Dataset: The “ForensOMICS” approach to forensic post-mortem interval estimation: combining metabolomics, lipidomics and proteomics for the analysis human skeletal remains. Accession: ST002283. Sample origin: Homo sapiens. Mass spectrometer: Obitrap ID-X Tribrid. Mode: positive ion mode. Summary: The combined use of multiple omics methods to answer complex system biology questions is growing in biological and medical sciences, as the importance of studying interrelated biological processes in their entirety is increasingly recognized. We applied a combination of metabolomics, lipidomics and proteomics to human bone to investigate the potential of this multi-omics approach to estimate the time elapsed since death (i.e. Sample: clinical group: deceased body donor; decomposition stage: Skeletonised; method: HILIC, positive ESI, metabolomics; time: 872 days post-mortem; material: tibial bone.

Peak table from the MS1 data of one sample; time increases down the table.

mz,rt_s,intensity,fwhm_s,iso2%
612.7592,142,9.9e4,7,-
599.3790,142,9.7e4,12,-
583.4095,142,8.8e4,16,-
585.4326,142,8.3e4,7,-
295.1258,142,8.0e4,2,-
656.5272,142,7.6e4,11,-
315.2272,142,7.3e4,4,-
592.1573,142,7.2e4,5,-
149.0230,142,6.7e4,16,-
320.2425,142,6.4e4,4,-
371.2905,142,3.8e5,5,-
295.1511,142,3.7e5,12,-
322.2370,142,2.9e5,8,-
428.2824,142,2.7e5,5,-
273.1692,142,2.3e5,8,-
406.2949,142,1.8e5,4,-
532.3985,142,1.3e5,7,-
396.2895,142,1.2e5,3,-
651.1200,142,1.1e5,8,-
768.8573,142,1.0e5,4,-
288.1952,142,6.0e4,3,-
558.4144,143,5.6e5,6,-
142.1223,143,5.3e5,4,-
348.2894,143,3.9e5,5,-
221.1532,143,3.5e5,8,-
153.0907,143,3.2e5,5,-
214.2525,143,2.9e5,4,-
384.3474,143,2.9e5,4,-
124.1118,143,2.8e5,4,-
340.2843,143,2.2e5,5,-
125.0958,143,2.2e5,5,-
135.0801,143,1.9e5,5,-
107.0853,143,1.6e5,5,-
744.5034,143,1.3e5,4,-
730.4972,143,1.2e5,6,-
248.1254,143,1.0e5,4,-
621.3919,143,1.0e5,8,-
364.1865,143,1.0e5,3,-
783.1984,143,9.7e4,3,-
360.2894,143,9.5e4,4,-
161.1322,143,9.5e4,8,-
356.2794,143,9.1e4,7,-
290.1744,143,8.5e4,4,-
109.1009,143,7.8e4,5,-
123.1165,143,7.7e4,8,-
384.3110,143,7.6e4,11,-
924.1388,143,7.2e4,5,-
151.1114,143,6.6e4,4,-
374.2538,143,4.1e5,4,-
200.2369,143,4.1e5,5,-
442.3887,143,3.6e5,5,-
152.1067,143,3.4e5,5,-
360.2378,143,1.6e5,5,-
196.1692,143,1.1e5,7,-
404.2818,143,8.7e4,4,-
264.1589,143,6.7e4,9,-
188.1277,144,5.3e5,5,-
610.5026,144,1.7e5,9,-
380.2429,144,1.3e5,7,-
202.0773,144,1.1e5,17,-
340.1963,144,8.8e4,4,-
488.3727,144,8.6e4,9,-
419.3152,144,7.6e4,8,-
228.1225,144,6.7e4,5,-
242.1746,145,5.6e5,5,-
420.3106,145,5.0e5,4,-
342.2635,145,4.1e5,4,-
260.1851,145,3.6e5,7,-
402.2669,145,3.1e5,4,-
282.1673,145,2.6e5,6,-
252.1202,145,2.3e5,4,-
212.1277,145,1.6e5,7,-
350.2688,145,1.5e5,5,-
229.1542,145,1.5e5,8,-
224.1641,145,1.4e5,6,-
167.1063,145,1.4e5,5,-
195.1012,145,1.3e5,5,-
230.1382,145,1.3e5,5,-
246.1695,145,1.2e5,5,-
334.2733,145,1.1e5,11,-
493.6496,145,9.6e4,9,-
346.2762,145,9.2e4,13,-
213.1117,145,8.6e4,3,-
418.3314,145,8.3e4,4,-
280.0959,145,7.4e4,4,-
228.1588,145,7.2e4,4,-
284.1850,145,7.0e4,5,-
280.2347,145,6.9e4,8,-
489.3145,145,6.4e4,4,-
383.1834,145,6.2e4,4,-
323.1834,145,5.9e4,2,-
504.4042,145,6.1e5,5,-
336.2162,145,1.7e5,5,-
260.1641,145,9.6e4,5,-
392.2797,145,9.0e4,4,-
749.0368,145,6.3e4,4,-
207.1045,146,2.3e5,4,-
553.7243,146,9.4e4,10,-
442.3525,146,6.1e4,9,-
296.1698,146,2.5e5,4,-
398.3264,146,1.1e5,14,-
496.3994,146,9.3e4,6,-
160.0965,146,7.2e4,2,-
229.0864,146,6.4e4,4,-
403.2701,146,6.1e4,3,-
362.2534,147,5.7e5,9,-
412.3055,147,3.6e5,6,-
337.2479,147,1.4e5,5,-
500.3575,147,1.4e5,6,-
524.7078,147,9.9e4,3,-
213.1482,147,6.5e4,4,-
187.1260,147,6.1e4,5,-
354.2999,147,2.3e5,11,-
376.2498,147,8.7e4,6,-
577.3652,147,8.3e4,11,-
394.3522,147,7.5e4,9,-
337.2110,147,5.8e4,7,-
549.0609,148,1.2e5,10,-
552.3512,148,8.3e4,8,-
538.3880,148,7.8e4,5,-
440.3480,148,6.1e4,3,-
151.0962,149,1.0e5,11,-
443.3404,149,9.2e4,14,-
360.2166,149,8.0e4,9,-
612.4264,149,7.8e4,4,-
493.6499,149,7.3e4,5,-
374.2340,149,6.7e4,5,-
651.4535,149,5.7e4,6,-
490.3885,149,4.6e5,7,-
682.4961,149,2.2e5,23,-
306.7019,149,1.8e5,3,-
579.9271,149,1.7e5,27,-
309.7520,149,1.7e5,3,-
534.0521,149,1.6e5,3,-
356.3157,149,1.2e5,3,-
772.6132,149,1.2e5,8,-
370.3314,149,1.1e5,3,-
442.2943,149,1.0e5,10,-
709.9453,149,9.9e4,6,-
380.3160,149,9.4e4,8,-
518.3832,149,9.3e4,7,-
523.0001,149,8.5e4,14,-
905.6952,149,8.4e4,9,-
753.4692,149,8.1e4,8,-
378.3002,149,8.0e4,8,-
771.0505,149,7.4e4,5,-
346.2008,149,5.8e4,5,-
684.5611,149,5.7e4,8,-
382.2953,150,6.1e5,6,-
194.1172,150,5.9e5,5,-
350.2323,150,5.7e5,6,-
173.4610,150,4.2e5,5,-
571.9293,150,3.5e5,7,-
383.2044,150,2.7e5,6,-
244.1327,150,2.5e5,3,-
592.7523,150,2.1e5,3,-
491.3730,150,1.8e5,3,-
311.1460,150,1.7e5,5,-
327.2006,150,1.4e5,4,-
607.7630,150,1.2e5,5,-
500.2975,150,1.2e5,4,-
127.0580,150,1.1e5,2,-
460.3056,150,1.1e5,12,-
665.4178,150,1.1e5,12,-
687.9330,150,1.0e5,5,-
637.1126,150,9.7e4,9,-
127.0863,150,9.6e4,6,-
278.1746,150,9.6e4,9,-
374.2898,150,9.5e4,6,-
508.6589,150,9.3e4,13,-
131.1621,150,8.8e4,9,-
392.3009,150,8.4e4,3,-
300.2012,150,8.3e4,9,-
396.3106,150,8.3e4,11,-
118.0860,150,8.0e4,15,-
192.1376,150,7.9e4,3,-
483.8781,150,7.8e4,8,-
128.1068,150,7.6e4,7,-
514.3891,150,7.5e4,5,-
172.0965,150,6.2e4,12,-
133.0857,150,5.9e4,7,-
438.3322,150,5.7e4,3,-
186.2212,151,1.0e5,6,-
320.2579,151,8.4e4,7,-
428.3367,151,4.8e5,7,-
858.6001,151,9.7e4,6,-
923.6357,151,8.6e4,5,-
250.1431,151,8.3e4,10,-
339.1784,151,6.1e4,5,-
249.1844,152,2.1e5,8,-
513.3862,152,1.8e5,8,-
697.4497,152,1.0e5,8,-
312.2526,152,8.3e4,8,-
523.3348,152,7.2e4,8,-
316.2112,153,3.5e5,3,-
549.9167,153,2.7e5,22,-
285.2054,153,1.8e5,11,-
290.2106,153,1.7e5,9,-
401.3010,153,1.6e5,6,-
294.2422,153,1.1e5,6,-
